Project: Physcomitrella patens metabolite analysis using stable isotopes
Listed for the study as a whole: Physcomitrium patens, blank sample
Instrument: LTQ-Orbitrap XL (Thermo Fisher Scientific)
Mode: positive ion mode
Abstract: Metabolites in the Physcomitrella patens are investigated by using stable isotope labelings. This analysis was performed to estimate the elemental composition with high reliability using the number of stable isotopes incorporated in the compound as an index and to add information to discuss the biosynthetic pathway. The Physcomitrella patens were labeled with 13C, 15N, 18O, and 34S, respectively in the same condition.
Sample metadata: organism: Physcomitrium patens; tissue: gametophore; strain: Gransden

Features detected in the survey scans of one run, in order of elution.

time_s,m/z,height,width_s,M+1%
1302,636.263,4.2e4,7,-
1302,381.058,4.2e4,10,-
1302,252.087,4.0e4,8,-
1302,342.999,3.8e4,8,-
1302,478.067,3.6e4,8,-
1302,1080.204,3.6e4,6,-
1302,1051.252,3.1e4,6,-
1302,443.082,3.1e4,6,-
1302,742.268,2.9e4,7,-
1302,707.180,2.9e4,10,-
1303,743.265,6.6e4,9,47
1303,220.082,5.0e4,9,-
1303,396.014,3.7e4,10,-
1303,738.281,3.5e4,9,-
1303,904.158,3.1e4,6,-
1303,127.039,2.8e4,13,-
1303,290.087,2.7e4,6,-
1304,388.160,1.9e5,12,20
1304,365.199,8.2e4,7,20
1304,533.109,2.7e4,12,-
1306,322.199,6.2e4,8,-
1306,231.112,2.9e4,6,-
1307,435.165,2.0e5,9,41
1307,434.667,1.3e5,9,-
1307,433.669,7.4e4,9,54
1307,432.673,7.0e4,9,-
1307,289.141,5.4e4,16,14
1307,865.336,4.0e4,9,47
1307,869.323,3.4e4,9,48
1309,431.676,8.5e4,9,47
1309,378.649,2.7e4,30,-
1311,170.118,1.1e5,5,-
1313,379.148,6.4e4,23,43
1313,381.142,5.3e4,24,32
1313,620.328,3.3e4,19,29
1313,652.412,3.1e4,8,-
1313,386.015,3.1e4,32,21
1315,436.182,9.1e4,8,13
1315,368.155,3.8e4,10,-
1315,357.062,2.7e4,32,23
1319,161.117,5.3e4,17,-
1319,553.190,3.2e4,10,-
1321,653.238,6.3e4,8,35
1321,649.251,4.9e4,8,44
1321,652.242,2.6e4,8,-
1323,624.247,1.2e5,10,-
1325,409.171,2.0e5,15,17
1325,820.381,1.5e5,11,41
1325,834.361,1.2e5,9,-
1325,803.355,5.2e4,11,36
1325,462.082,4.8e4,9,-
1325,143.107,4.6e4,15,-
1325,817.334,4.6e4,9,-
1325,463.163,4.3e4,11,-
1325,355.139,3.7e4,9,-
1325,433.129,3.5e4,11,-
1325,431.153,3.5e4,9,-
1325,857.274,2.8e4,11,-
1328,147.138,1.7e5,17,8
1328,495.116,3.3e4,9,-
1328,245.572,3.1e4,13,19
1328,745.288,2.9e4,11,30
1330,655.254,1.2e5,15,34
1330,651.266,1.2e5,17,38
1330,581.254,8.9e4,17,36
1330,355.124,6.3e4,9,-
1330,654.257,3.9e4,15,-
1330,337.113,3.0e4,9,-
1330,492.244,2.9e4,11,-
1332,318.191,7.2e4,19,18
1337,426.233,2.9e4,15,-
1338,448.103,1.7e5,12,-
1338,417.173,1.2e5,12,16
1338,263.126,1.2e5,10,12
1338,341.160,9.9e4,10,20
1338,1200.587,9.6e4,8,51
1338,635.271,9.3e4,19,30
1338,842.287,8.0e4,8,-
1338,419.149,7.7e4,10,21
1338,639.259,7.4e4,17,29
1338,813.334,7.4e4,8,39
1338,422.151,7.3e4,8,39
1338,207.063,6.8e4,10,-
1338,217.073,6.7e4,10,14
1338,834.433,6.6e4,8,33
1338,315.180,6.6e4,10,-
1338,811.358,6.3e4,8,30
1338,447.115,6.0e4,10,23
1338,364.223,5.8e4,10,-
1338,614.151,5.6e4,12,14
1338,308.183,5.0e4,10,-
1338,129.127,4.9e4,21,-
1338,127.039,4.7e4,10,-
1338,465.155,4.7e4,12,20
1338,366.217,4.3e4,10,-
1338,1237.479,4.1e4,8,-
1338,445.171,3.9e4,10,-
1338,433.147,3.8e4,12,-
1338,237.149,3.4e4,10,-
1338,619.243,3.2e4,6,-
